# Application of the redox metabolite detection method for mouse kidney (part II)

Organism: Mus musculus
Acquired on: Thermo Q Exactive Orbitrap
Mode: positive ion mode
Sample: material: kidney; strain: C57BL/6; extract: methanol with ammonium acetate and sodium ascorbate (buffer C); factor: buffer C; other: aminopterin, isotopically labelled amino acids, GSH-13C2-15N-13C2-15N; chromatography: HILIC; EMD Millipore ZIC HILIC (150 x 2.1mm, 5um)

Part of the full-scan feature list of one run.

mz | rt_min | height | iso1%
402.162 | 11.16 | 1.3e5 | -
253.103 | 11.16 | 1.2e5 | -
152.056 | 11.19 | 1.3e6 | -
104.079 | 11.19 | 7.0e5 | -
347.167 | 11.19 | 4.8e5 | -
403.171 | 11.19 | 4.3e5 | -
766.065 | 11.19 | 3.4e5 | -
247.165 | 11.19 | 2.4e5 | -
82.675 | 11.19 | 1.6e5 | -
290.146 | 11.19 | 1.4e5 | -
330.008 | 11.19 | 1.2e5 | -
172.152 | 11.19 | 1.2e5 | -
296.043 | 11.23 | 4.4e5 | -
104.118 | 11.23 | 4.0e5 | -
375.114 | 11.23 | 3.3e5 | -
104.093 | 11.23 | 2.9e5 | -
401.119 | 11.23 | 2.7e5 | -
790.152 | 11.23 | 2.2e5 | -
339.058 | 11.23 | 1.9e5 | -
84.044 | 11.23 | 1.7e5 | -
236.222 | 11.23 | 1.3e5 | -
235.169 | 11.23 | 1.3e5 | -
315.166 | 11.23 | 1.3e5 | -
171.138 | 11.23 | 1.2e5 | -
82.674 | 11.23 | 1.1e5 | -
105.104 | 11.26 | 1.2e6 | -
187.000 | 11.26 | 1.1e6 | -
104.102 | 11.26 | 7.4e5 | -
392.166 | 11.26 | 3.7e5 | -
689.127 | 11.26 | 2.6e5 | -
325.160 | 11.26 | 1.7e5 | -
318.025 | 11.26 | 1.4e5 | -
208.982 | 11.26 | 1.3e5 | -
149.117 | 11.26 | 1.2e5 | -
104.135 | 11.30 | 7.8e5 | -
235.128 | 11.30 | 3.4e5 | -
278.063 | 11.30 | 3.3e5 | -
261.155 | 11.30 | 3.3e5 | -
225.016 | 11.30 | 2.4e5 | -
301.079 | 11.30 | 2.3e5 | -
